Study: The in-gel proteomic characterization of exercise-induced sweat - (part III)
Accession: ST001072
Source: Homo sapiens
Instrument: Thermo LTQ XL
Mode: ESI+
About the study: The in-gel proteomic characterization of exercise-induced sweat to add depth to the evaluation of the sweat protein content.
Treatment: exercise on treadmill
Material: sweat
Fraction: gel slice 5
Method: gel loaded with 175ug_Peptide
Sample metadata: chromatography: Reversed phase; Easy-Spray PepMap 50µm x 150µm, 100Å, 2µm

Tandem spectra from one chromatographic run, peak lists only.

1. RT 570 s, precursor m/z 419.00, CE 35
pk 401.01 100
pk 402.94 36
pk 304.91 33
pk 324.88 24
pk 400.34 22
pk 402.03 9
pk 358.99 5
pk 374.89 4
pk 291.45 4
pk 377.78 3
pk 327.99 3
pk 346.83 3
pk 339.06 3

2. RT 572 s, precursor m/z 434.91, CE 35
pk 416.94 100
pk 340.88 88
pk 415.81 32
pk 319.44 16
pk 320.81 14
pk 298.78 11
pk 434.68 10
pk 358.77 9
pk 418.03 7
pk 403.93 6
pk 393.08 6
pk 345.07 5
pk 179.19 5
pk 374.04 5
pk 316.84 4
pk 391.52 4
pk 247.18 3
pk 350.37 3

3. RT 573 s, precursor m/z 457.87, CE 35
pk 159.01 100
pk 439.84 69
pk 364.03 48
pk 457.64 25
pk 440.79 19
pk 372.51 19
pk 343.92 18
pk 439.10 16
pk 442.98 13
pk 321.94 11
pk 339.02 10
pk 429.88 9
pk 332.23 9
pk 363.36 9
pk 422.21 9
pk 258.98 9
pk 321.14 9
pk 455.80 8

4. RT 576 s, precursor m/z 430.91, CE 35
pk 158.92 100
pk 336.81 73
pk 342.03 33
pk 412.94 30
pk 342.99 24
pk 316.93 23
pk 294.96 17
pk 341.05 14
pk 412.09 9
pk 413.79 9
pk 334.70 6
pk 360.01 4
pk 351.52 3
pk 430.69 3

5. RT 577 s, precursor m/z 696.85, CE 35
pk 560.90 100
pk 678.96 17
pk 583.00 12
pk 678.16 7
pk 602.67 6
pk 600.23 3

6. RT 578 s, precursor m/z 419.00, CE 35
pk 400.96 100
pk 403.01 27
pk 324.93 24
pk 304.91 13
pk 330.48 7
pk 418.73 6

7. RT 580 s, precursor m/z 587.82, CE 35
pk 570.67 100
pk 494.84 32
pk 452.83 29
pk 572.00 25
pk 474.35 18
pk 492.41 17
pk 473.35 10
pk 451.85 10
pk 475.03 9
pk 525.57 8
pk 552.75 7
pk 543.98 7
pk 496.90 6
pk 566.23 6
pk 536.92 6
pk 500.94 5
pk 544.92 5
pk 388.37 5

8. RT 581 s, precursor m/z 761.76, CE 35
pk 743.88 100
pk 646.92 77
pk 742.87 54
pk 624.55 49
pk 647.81 48
pk 625.34 24
pk 720.38 22
pk 685.50 20
pk 581.68 17
pk 664.56 16
pk 625.98 13
pk 669.83 12
pk 690.25 11
pk 615.45 10
pk 717.84 9
pk 576.11 9
pk 668.05 9
pk 697.23 9

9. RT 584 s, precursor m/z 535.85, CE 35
pk 421.83 100
pk 439.90 33
pk 517.80 26
pk 518.87 15
pk 420.97 14
pk 516.97 14
pk 439.20 8
pk 520.01 8
pk 521.10 7
pk 399.09 7
pk 535.77 5
pk 440.93 5

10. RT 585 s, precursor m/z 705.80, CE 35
pk 612.91 100
pk 687.92 75
pk 688.80 75
pk 592.90 55
pk 570.28 51
pk 689.58 39
pk 571.14 35
pk 629.89 29
pk 346.95 24
pk 610.42 22
pk 661.80 21
pk 635.19 21
pk 591.95 20
pk 573.60 18
pk 435.17 17
pk 644.44 16
pk 617.92 16
pk 690.51 14

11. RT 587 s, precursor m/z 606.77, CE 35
pk 587.96 100
pk 588.78 85
pk 512.93 75
pk 470.97 41
pk 492.98 28
pk 491.94 22
pk 521.14 16
pk 529.42 15
pk 511.89 15
pk 562.78 15
pk 561.57 15
pk 510.01 14
pk 589.81 12
pk 547.17 11
pk 470.02 10
pk 564.47 9
pk 335.07 9
pk 508.03 9

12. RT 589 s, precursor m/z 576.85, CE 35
pk 558.19 100
pk 558.92 94
pk 535.81 51
pk 463.01 45
pk 482.89 36
pk 461.97 32
pk 426.73 25
pk 441.02 22
pk 310.97 22
pk 482.02 20
pk 576.69 19
pk 483.93 19
pk 480.29 15
pk 491.88 13
pk 359.80 13
pk 439.82 13
pk 434.89 12
pk 518.35 12
